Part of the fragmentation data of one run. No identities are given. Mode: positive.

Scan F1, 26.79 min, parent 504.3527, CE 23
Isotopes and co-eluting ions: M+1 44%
Peak m/z:
102.932,148.987,156.073,215.085,286.048,287.757,299.060,316.832,387.327,416.037
Abundance:
712,650,693,665,688,1000,917,675,708,692

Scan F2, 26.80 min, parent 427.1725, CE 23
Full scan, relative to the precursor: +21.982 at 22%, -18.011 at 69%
Peak m/z:
93.130,97.035,108.018,121.070,262.034,427.173
Abundance:
58,52,55,63,58,1000

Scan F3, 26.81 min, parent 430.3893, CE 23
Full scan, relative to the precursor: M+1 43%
Peak m/z:
73.047,171.065,184.183,248.789,311.294,343.016,359.027,360.029,361.026,430.389
Abundance:
109,80,73,72,431,103,108,332,105,1000

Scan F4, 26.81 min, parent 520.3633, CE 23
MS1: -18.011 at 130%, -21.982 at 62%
Peak m/z:
62.169,120.524,128.542,136.605,160.483,231.307,332.572,500.389
Abundance:
852,822,970,819,853,901,1000,892

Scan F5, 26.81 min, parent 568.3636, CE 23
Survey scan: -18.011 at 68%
Peak m/z:
115.873,185.020,260.746,273.773,404.114,419.423,504.552
Abundance:
704,761,876,671,798,782,1000

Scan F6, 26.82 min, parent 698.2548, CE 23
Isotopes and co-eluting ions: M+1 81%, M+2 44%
Peak m/z:
108.981,114.853,157.992,221.085,239.095,295.103,328.849,369.121,607.285
Abundance:
437,328,347,572,998,1000,333,675,376

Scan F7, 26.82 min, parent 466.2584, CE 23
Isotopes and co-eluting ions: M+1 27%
Peak m/z:
57.047,72.072,186.915
Abundance:
1000,778,747

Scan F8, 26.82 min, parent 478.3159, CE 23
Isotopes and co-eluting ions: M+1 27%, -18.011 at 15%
Peak m/z:
58.933,110.145,145.030,153.900,157.952,167.795
Abundance:
741,857,755,776,701,1000

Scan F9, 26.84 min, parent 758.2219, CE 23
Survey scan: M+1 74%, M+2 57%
Peak m/z:
221.085,239.095,281.051,299.062,341.019,355.070,359.028,415.037,429.088,503.108
Abundance:
124,199,317,1000,112,424,382,446,530,552

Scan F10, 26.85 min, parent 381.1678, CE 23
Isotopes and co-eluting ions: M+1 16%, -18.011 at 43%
Peak m/z:
66.983,81.095,118.136,159.811,196.925,208.234,242.050,345.937,381.167
Abundance:
20,20,17,18,18,17,17,20,1000

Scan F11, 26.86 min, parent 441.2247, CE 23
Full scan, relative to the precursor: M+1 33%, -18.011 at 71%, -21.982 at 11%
Peak m/z:
55.017,66.089,67.002,96.892,135.997,155.107,211.056,441.225
Abundance:
12,13,10,11,14,12,12,1000

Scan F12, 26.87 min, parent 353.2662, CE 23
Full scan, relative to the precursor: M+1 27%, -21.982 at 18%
Peak m/z:
88.978,97.883,124.039,143.969,241.835,252.753,353.267
Abundance:
49,41,35,38,47,40,1000

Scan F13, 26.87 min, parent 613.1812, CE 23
Peak m/z:
72.044,193.815,203.187,344.371,355.070,356.071,357.068,358.070,460.542,568.043
Abundance:
243,246,265,292,297,725,1000,784,261,314

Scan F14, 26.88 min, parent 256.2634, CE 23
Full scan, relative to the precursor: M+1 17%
Peak m/z:
256.263
Abundance:
1000

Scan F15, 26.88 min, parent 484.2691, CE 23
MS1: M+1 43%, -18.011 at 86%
Peak m/z:
71.001,89.060,133.086,177.113,197.779,467.358,484.276
Abundance:
131,200,148,110,100,114,1000

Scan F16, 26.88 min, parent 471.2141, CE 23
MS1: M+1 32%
Peak m/z:
53.899,57.025,58.052,59.909,67.895,222.089,384.691,471.215
Abundance:
57,55,61,60,64,63,59,1000

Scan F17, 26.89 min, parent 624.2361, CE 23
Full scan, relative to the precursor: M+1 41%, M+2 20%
Peak m/z:
79.099,161.964,202.089,203.071,285.036,298.315,380.242,407.782,509.792,511.079
Abundance:
468,469,1000,484,508,571,537,463,469,475

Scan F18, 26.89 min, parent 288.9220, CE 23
Peak m/z:
90.977,217.276,220.935,237.177,249.083,256.263
Abundance:
628,256,1000,276,296,882

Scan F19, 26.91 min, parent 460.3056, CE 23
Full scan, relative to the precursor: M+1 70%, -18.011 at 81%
Peak m/z:
86.996,144.837,202.058,227.842,244.202,245.878,380.249,427.394
Abundance:
786,755,1000,822,816,875,754,776

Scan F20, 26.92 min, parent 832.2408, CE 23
Peak m/z:
202.089,239.095,281.051,299.062,355.070,359.030,415.037,429.089,503.106,619.957
Abundance:
134,241,107,335,1000,111,100,243,143,93

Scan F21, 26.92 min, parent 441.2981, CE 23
Peak m/z:
74.964,118.102,306.053,335.775,404.998,441.296
Abundance:
93,105,96,108,91,1000

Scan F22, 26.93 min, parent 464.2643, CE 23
Peak m/z:
68.035,88.002,125.168,316.006,338.924,362.076
Abundance:
827,1000,986,977,903,904

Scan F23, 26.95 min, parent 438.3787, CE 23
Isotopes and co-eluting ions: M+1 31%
Peak m/z:
68.938,72.938,75.023,139.018,167.933,397.180
Abundance:
912,852,821,935,1000,866

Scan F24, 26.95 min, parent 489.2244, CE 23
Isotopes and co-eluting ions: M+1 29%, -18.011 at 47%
Peak m/z:
118.037,209.941,231.866,310.129,433.247,489.225
Abundance:
19,22,20,19,25,1000

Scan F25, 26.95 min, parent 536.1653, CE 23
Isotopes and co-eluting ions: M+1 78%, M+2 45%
Peak m/z:
62.008,73.929,107.018,172.958,281.051,299.061,317.014,415.036,503.106
Abundance:
181,183,202,221,288,1000,220,244,267

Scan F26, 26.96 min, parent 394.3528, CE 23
Peak m/z:
51.003,199.022,202.066,207.947,218.012,320.157,394.348
Abundance:
428,558,852,507,495,497,1000

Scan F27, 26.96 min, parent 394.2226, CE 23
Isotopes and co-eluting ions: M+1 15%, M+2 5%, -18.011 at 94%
Peak m/z:
119.975,134.077,159.954,173.194,335.700
Abundance:
822,1000,762,742,862

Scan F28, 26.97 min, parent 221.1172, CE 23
Peak m/z:
90.977,193.122,203.071,221.117
Abundance:
228,53,48,1000

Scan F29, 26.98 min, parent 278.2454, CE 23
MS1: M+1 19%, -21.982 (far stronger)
Peak m/z:
88.960,149.023,152.820,278.245
Abundance:
39,47,41,1000

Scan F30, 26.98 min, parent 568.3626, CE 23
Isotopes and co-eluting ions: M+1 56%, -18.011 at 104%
Peak m/z:
64.030,103.966,151.014,168.861,227.820,228.862,235.796,251.900,371.446,393.102
Abundance:
872,917,887,927,886,887,1000,991,933,893

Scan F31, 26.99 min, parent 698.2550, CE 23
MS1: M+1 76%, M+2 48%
Peak m/z:
202.089,221.084,222.814,225.043,237.154,239.094,254.072,295.104,369.122,500.279
Abundance:
670,557,383,507,368,503,399,1000,971,363

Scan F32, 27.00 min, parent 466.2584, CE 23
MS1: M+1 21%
Peak m/z:
58.863,62.693,87.554,101.122,125.069,127.331,127.597,223.709,272.558
Abundance:
785,837,846,776,890,814,772,901,1000

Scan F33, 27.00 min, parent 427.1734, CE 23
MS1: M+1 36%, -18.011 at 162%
Peak m/z:
67.041,68.066,163.992,165.069,195.942,227.275,229.267,334.065,427.173
Abundance:
56,46,51,49,50,48,60,51,1000

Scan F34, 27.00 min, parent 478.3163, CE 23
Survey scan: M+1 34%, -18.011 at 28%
Peak m/z:
56.515,60.296,93.161,102.298,119.080,246.071,376.192
Abundance:
930,821,1000,938,911,878,872

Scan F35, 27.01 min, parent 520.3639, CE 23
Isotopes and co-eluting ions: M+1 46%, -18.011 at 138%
Peak m/z:
66.132,71.724,81.661,97.973,218.503,421.096,453.809
Abundance:
982,983,903,793,876,895,1000

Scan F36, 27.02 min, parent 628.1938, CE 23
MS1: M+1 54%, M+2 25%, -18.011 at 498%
Peak m/z:
87.028,102.033,133.086,202.089,255.948,624.514
Abundance:
584,548,597,1000,498,633

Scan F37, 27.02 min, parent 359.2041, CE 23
Peak m/z:
74.943,119.904,158.999,202.066,341.729
Abundance:
603,689,544,1000,588

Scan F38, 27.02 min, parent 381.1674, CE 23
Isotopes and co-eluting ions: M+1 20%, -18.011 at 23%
Peak m/z:
116.093,149.047,227.974,277.164,279.733,381.167
Abundance:
18,16,19,17,17,1000

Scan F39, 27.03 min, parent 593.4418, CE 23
Peak m/z:
133.086,221.139,225.257,289.820,338.411,519.286
Abundance:
1000,938,676,648,571,695

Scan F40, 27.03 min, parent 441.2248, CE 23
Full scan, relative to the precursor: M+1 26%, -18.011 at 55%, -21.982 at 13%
Peak m/z:
108.883,123.114,209.261,243.785,315.749,441.225
Abundance:
13,12,13,13,13,1000

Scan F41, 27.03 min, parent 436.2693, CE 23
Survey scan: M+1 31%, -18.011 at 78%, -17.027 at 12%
Peak m/z:
52.896,76.906,109.856,190.120,234.989,286.725,354.724
Abundance:
879,931,939,975,975,1000,969

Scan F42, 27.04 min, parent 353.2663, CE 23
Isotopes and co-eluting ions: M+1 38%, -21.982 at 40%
Peak m/z:
78.069,79.032,216.105,262.849,281.145,353.266
Abundance:
19,19,17,15,17,1000

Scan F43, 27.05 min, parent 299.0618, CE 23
Peak m/z:
150.197,215.096,222.132,225.128,299.062
Abundance:
296,332,332,1000,720

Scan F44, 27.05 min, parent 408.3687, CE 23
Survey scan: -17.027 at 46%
Peak m/z:
57.989,79.110,202.174,208.071,373.160,398.956
Abundance:
804,727,889,721,841,1000

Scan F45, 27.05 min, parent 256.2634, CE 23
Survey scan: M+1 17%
Peak m/z:
256.263
Abundance:
1000

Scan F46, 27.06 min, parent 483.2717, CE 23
Peak m/z:
89.060,90.063,106.089,133.086,170.180,399.179,462.178,467.356
Abundance:
966,645,654,1000,691,942,727,784

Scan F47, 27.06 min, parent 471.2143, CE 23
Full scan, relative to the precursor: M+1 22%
Peak m/z:
53.016,56.008,162.103,237.133,254.165,405.321,405.692,471.214
Abundance:
62,54,72,97,60,71,61,1000

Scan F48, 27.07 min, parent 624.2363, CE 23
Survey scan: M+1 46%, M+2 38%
Peak m/z:
177.842,184.819,188.233,189.801,202.066,221.085,239.096,295.104,459.441,493.374
Abundance:
810,706,717,653,995,1000,959,957,711,799

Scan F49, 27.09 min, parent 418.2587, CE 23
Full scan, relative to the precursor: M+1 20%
Peak m/z:
74.883,107.987,153.956,202.881,319.948,399.041
Abundance:
902,1000,930,873,894,872

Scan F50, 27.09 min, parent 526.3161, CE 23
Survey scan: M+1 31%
Peak m/z:
76.824,89.378,110.611,112.326,133.086,141.712,286.674,304.317,326.576,327.200
Abundance:
487,517,489,542,761,489,540,480,488,1000

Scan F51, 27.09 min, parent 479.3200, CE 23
Peak m/z:
115.010,147.142,203.083,206.995,216.029,225.182,244.279
Abundance:
670,599,1000,566,588,554,707

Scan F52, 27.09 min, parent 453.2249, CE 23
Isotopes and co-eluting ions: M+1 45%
Peak m/z:
128.871,289.143,389.654,453.225
Abundance:
97,82,105,1000

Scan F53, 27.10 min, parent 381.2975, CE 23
Peak m/z:
88.978,381.298
Abundance:
35,1000

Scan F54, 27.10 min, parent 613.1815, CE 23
Peak m/z:
80.065,102.884,250.177,356.070,357.068,358.067,415.400,613.182
Abundance:
357,308,319,1000,771,942,430,479

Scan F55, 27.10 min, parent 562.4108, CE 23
Peak m/z:
96.987,109.865,138.834,174.024,231.746,297.171,399.181,431.963,464.662,508.152
Abundance:
784,780,818,884,739,1000,787,730,748,674

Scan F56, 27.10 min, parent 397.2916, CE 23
Peak m/z:
57.048,57.070,81.070,127.112,134.118,155.025,155.143,281.756,380.352,397.295
Abundance:
319,521,394,649,879,344,473,439,1000,713

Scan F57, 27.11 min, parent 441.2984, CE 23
Peak m/z:
168.104,441.298
Abundance:
65,1000

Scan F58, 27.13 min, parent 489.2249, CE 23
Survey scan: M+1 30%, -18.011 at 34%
Peak m/z:
108.044,174.081,295.867,330.685,433.248,489.226
Abundance:
20,19,19,22,24,1000

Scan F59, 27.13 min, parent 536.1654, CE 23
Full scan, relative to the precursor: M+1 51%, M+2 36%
Peak m/z:
130.858,267.989,281.050,299.062,415.036,435.723,464.234,484.332,503.107,522.451
Abundance:
245,256,330,1000,532,268,340,268,641,318

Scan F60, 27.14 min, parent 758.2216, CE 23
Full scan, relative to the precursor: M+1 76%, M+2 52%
Peak m/z:
184.074,221.085,239.094,281.051,299.062,355.070,359.029,415.036,429.088,503.107
Abundance:
118,197,196,274,1000,446,403,420,545,581

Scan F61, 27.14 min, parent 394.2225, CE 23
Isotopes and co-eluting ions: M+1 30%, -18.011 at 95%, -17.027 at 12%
Peak m/z:
64.001,91.018,141.026,162.014,209.117
Abundance:
555,611,597,603,1000

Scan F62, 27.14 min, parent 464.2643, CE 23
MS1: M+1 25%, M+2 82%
Peak m/z:
68.040,107.116,175.984,183.101
Abundance:
947,991,925,1000

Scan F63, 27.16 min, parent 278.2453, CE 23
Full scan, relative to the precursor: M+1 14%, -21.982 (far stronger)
Peak m/z:
54.915,68.027,72.896,81.108,81.995,88.978,149.024,221.815,278.245
Abundance:
145,125,123,136,121,148,209,122,1000

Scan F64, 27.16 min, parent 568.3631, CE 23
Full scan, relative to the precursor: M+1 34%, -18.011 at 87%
Peak m/z:
67.946,86.905,133.025,185.961,186.017,273.744,335.362,473.211
Abundance:
847,893,844,820,944,871,978,1000

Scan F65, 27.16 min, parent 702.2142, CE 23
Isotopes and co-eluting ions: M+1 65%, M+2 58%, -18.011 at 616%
Peak m/z:
107.996,120.041,133.085,192.851,224.059,246.926,371.101
Abundance:
696,660,871,570,675,665,1000

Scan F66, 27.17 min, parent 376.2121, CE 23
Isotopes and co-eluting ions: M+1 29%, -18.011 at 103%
Peak m/z:
70.103,88.978,101.894,110.916,124.938,127.165,200.875,202.089,210.146,376.214
Abundance:
458,777,450,468,466,466,442,1000,478,638

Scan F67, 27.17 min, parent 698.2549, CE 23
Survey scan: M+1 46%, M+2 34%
Peak m/z:
192.990,239.095,295.101,369.122,451.113,601.039,628.573,648.694
Abundance:
282,641,303,1000,274,333,272,340

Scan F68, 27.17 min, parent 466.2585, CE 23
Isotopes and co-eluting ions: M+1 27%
Peak m/z:
69.089,145.057,273.927
Abundance:
755,920,1000

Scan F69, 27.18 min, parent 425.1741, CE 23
Peak m/z:
52.898,137.901,153.843,224.241,322.203,415.190,425.174
Abundance:
89,98,118,104,102,126,1000

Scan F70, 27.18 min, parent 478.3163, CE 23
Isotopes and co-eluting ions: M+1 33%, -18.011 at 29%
Peak m/z:
181.126,212.805,256.987,302.793,324.142
Abundance:
947,913,966,1000,906

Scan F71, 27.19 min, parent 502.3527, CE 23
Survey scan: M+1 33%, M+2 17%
Peak m/z:
66.921,281.050,299.062,415.036
Abundance:
498,722,1000,679

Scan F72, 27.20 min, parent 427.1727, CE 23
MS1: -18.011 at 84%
Peak m/z:
56.053,91.920,104.063,155.051,157.143,205.964,235.015,252.228,371.221,427.173
Abundance:
38,39,41,41,35,41,39,40,206,1000

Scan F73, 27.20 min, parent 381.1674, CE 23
Peak m/z:
66.901,113.986,224.809,381.167
Abundance:
15,15,19,1000

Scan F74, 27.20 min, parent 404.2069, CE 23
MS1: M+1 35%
Peak m/z:
157.037,211.217,258.277,363.664
Abundance:
900,1000,914,988

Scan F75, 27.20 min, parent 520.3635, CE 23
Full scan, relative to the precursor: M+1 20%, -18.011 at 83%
Peak m/z:
184.000,213.135,251.731,430.801,485.656,490.966,497.940
Abundance:
878,891,851,880,955,882,1000

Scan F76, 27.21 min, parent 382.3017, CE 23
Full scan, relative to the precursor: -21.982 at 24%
Peak m/z:
266.989,272.012,315.921,382.302
Abundance:
51,50,54,1000

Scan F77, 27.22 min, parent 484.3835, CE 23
Peak m/z:
81.933,89.060,102.139,110.980,124.861,133.086,275.283,290.060,467.358
Abundance:
728,891,631,701,671,1000,681,792,776

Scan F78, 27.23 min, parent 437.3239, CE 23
Peak m/z:
55.898,89.060,124.927,129.135,248.825,301.211,308.158,437.323
Abundance:
72,83,72,71,75,64,67,1000

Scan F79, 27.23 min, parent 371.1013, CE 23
Peak m/z:
119.881,202.066,261.901,262.980,285.008,355.069
Abundance:
198,312,184,212,189,1000

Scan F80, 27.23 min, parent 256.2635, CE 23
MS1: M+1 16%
Peak m/z:
256.263
Abundance:
1000

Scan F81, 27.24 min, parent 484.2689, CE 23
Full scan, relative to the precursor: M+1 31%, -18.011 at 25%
Peak m/z:
89.944,162.995,177.112,247.136,307.157,327.201,354.035,370.123,467.357,484.275
Abundance:
118,142,139,123,131,136,112,119,128,1000

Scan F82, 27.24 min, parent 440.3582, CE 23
Peak m/z:
65.722,77.324,90.175,96.163,104.699,275.874,353.577,378.110
Abundance:
844,789,759,1000,838,703,731,831

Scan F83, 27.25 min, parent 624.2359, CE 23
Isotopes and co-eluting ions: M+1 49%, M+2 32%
Peak m/z:
69.948,195.083,197.099,258.023,295.102,430.264
Abundance:
1000,818,660,741,947,706

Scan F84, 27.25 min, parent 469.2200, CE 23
Peak m/z:
57.789,58.846,83.169,96.193,102.514,108.453,154.746,469.220
Abundance:
81,84,88,74,85,77,77,1000

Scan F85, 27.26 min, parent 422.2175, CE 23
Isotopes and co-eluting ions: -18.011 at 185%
Peak m/z:
60.817,62.942,64.242,77.187,106.712,122.380,204.437,204.838,236.316,289.443
Abundance:
766,792,708,771,784,827,841,803,768,1000

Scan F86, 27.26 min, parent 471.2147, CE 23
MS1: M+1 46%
Peak m/z:
83.041,97.042,106.953,109.949,112.058,234.968,408.821,471.214
Abundance:
59,55,49,54,60,55,65,1000

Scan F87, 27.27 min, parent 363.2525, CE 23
Peak m/z:
88.978,116.956,122.078,233.054,329.373
Abundance:
877,595,534,1000,598

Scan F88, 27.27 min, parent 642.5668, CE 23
Peak m/z:
89.978,110.058,135.080,392.284,411.050,609.281,616.842
Abundance:
642,811,1000,768,791,680,751

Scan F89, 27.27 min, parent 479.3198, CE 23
Peak m/z:
63.086,87.971,129.093,438.450
Abundance:
891,813,824,1000

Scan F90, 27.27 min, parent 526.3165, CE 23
Peak m/z:
93.035,133.086,150.955,170.200,294.694,327.199,348.179,448.238,520.974
Abundance:
831,921,761,968,873,1000,823,867,840

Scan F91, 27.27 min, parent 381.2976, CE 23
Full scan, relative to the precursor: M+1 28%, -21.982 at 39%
Peak m/z:
70.881,132.143,176.187,265.042,317.939,381.298
Abundance:
12,12,12,12,11,1000

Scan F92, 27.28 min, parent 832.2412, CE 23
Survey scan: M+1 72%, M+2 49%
Peak m/z:
202.089,221.084,223.781,253.215,281.052,299.062,355.070,359.030,415.038,429.089
Abundance:
120,120,84,79,103,256,1000,146,138,171

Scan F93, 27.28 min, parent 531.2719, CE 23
Peak m/z:
62.891,106.904,213.132,235.294,374.784,475.400,531.272
Abundance:
69,74,100,69,67,102,1000

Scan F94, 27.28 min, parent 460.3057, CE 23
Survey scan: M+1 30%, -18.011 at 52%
Peak m/z:
109.071,138.086,199.042,299.852
Abundance:
899,848,782,1000

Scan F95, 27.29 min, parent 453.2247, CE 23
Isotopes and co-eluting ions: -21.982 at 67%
Peak m/z:
182.806,190.778,453.224
Abundance:
81,65,1000

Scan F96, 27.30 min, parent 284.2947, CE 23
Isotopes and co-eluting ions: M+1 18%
Peak m/z:
284.294
Abundance:
1000

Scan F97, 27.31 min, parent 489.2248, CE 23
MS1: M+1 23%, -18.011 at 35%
Peak m/z:
110.016,303.162,303.870,376.965,377.188,385.416,433.251,434.247,489.225
Abundance:
25,23,22,21,39,20,34,23,1000

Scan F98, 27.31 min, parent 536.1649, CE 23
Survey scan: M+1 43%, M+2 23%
Peak m/z:
88.968,264.219,281.050,299.061,338.290,340.025,415.038,436.431,441.046,503.108
Abundance:
217,226,240,1000,219,223,395,214,217,238

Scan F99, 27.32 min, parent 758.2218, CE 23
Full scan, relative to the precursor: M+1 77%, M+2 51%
Peak m/z:
221.085,239.095,281.051,299.062,341.020,355.070,359.028,415.036,429.089,503.107
Abundance:
161,184,331,1000,141,439,394,479,639,453

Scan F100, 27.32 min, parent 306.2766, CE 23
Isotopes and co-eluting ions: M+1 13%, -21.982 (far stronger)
Peak m/z:
87.328,111.370,126.220,129.576,145.657,148.144,161.573,208.905,284.480,306.277
Abundance:
50,52,44,46,45,42,46,45,49,1000

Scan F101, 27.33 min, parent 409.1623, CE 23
Peak m/z:
67.084,84.929,111.127,150.908,219.940,409.162
Abundance:
60,59,59,65,59,1000

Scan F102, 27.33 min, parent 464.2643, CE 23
Peak m/z:
54.292,54.608,75.068,76.453,96.132,163.892,280.390
Abundance:
901,860,903,930,850,1000,980

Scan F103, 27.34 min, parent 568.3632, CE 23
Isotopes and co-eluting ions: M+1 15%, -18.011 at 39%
Peak m/z:
83.088,189.784,304.812,334.077,566.407
Abundance:
768,1000,868,835,845

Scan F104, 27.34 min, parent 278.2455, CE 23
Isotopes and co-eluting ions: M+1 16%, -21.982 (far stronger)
Peak m/z:
100.858,115.019,149.023,189.988,278.246
Abundance:
175,136,671,151,1000

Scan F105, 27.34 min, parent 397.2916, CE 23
Peak m/z:
76.872,77.003,83.014,127.112,155.143,182.969,202.089,290.259,374.031,397.291
Abundance:
363,271,277,724,771,294,594,305,304,1000

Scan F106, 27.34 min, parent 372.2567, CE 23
Peak m/z:
52.035,81.868,90.100,231.996,237.075,237.967,356.072
Abundance:
558,649,585,678,553,510,1000

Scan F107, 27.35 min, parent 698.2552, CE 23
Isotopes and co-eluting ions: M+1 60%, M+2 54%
Peak m/z:
141.188,143.812,239.095,265.001,295.103,369.123,613.997,614.084
Abundance:
367,362,610,436,583,1000,397,474

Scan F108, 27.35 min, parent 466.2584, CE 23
Peak m/z:
53.010,55.055,64.986,74.109,127.939,173.184
Abundance:
705,927,1000,722,835,769

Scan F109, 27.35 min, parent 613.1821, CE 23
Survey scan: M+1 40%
Peak m/z:
74.917,356.071,357.067,358.068,420.370
Abundance:
245,673,435,1000,260

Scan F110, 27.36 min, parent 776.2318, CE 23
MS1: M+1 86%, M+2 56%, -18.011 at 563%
Peak m/z:
135.902,184.074,195.839,245.041,355.071,359.029,371.101,429.091,452.552,591.536
Abundance:
244,251,244,243,1000,356,309,538,273,544

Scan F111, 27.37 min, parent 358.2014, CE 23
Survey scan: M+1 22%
Peak m/z:
53.957,358.201
Abundance:
562,1000

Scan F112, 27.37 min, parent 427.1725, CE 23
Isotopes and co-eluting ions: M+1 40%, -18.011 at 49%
Peak m/z:
375.369,427.173
Abundance:
44,1000

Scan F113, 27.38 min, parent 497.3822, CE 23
Peak m/z:
89.026,133.086,143.959,147.975,212.991,431.168,444.518,455.719,477.558,481.374
Abundance:
620,827,525,531,560,1000,574,543,565,625

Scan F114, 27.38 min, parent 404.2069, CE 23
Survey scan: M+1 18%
Peak m/z:
51.909,61.029,65.898,79.960,202.089,249.145,340.766,386.857
Abundance:
554,507,657,547,1000,572,531,560

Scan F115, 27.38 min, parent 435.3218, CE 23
Peak m/z:
52.996,185.154,202.089,237.769,388.850
Abundance:
503,615,1000,541,590

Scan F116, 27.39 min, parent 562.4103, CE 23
Peak m/z:
161.100,232.023,257.722,283.029,400.918
Abundance:
972,846,854,925,1000

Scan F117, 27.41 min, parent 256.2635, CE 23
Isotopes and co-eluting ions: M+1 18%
Peak m/z:
256.263
Abundance:
1000

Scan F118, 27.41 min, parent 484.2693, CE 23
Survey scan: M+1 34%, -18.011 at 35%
Peak m/z:
89.060,90.876,122.149,133.086,167.071,202.960,203.905,399.180,467.356,484.274
Abundance:
129,107,113,108,97,111,107,114,118,1000

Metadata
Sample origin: Homo sapiens
Acquired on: Thermo Orbitrap Exploris 240
Sample: treatment: mock infection; material: cultured fibroblast cells; time: 24 hours post infection; strain: HFF-hTERT fibroblasts; sample source: Primary human fibroblast cells (HFF); infection status: Uninfected
Project: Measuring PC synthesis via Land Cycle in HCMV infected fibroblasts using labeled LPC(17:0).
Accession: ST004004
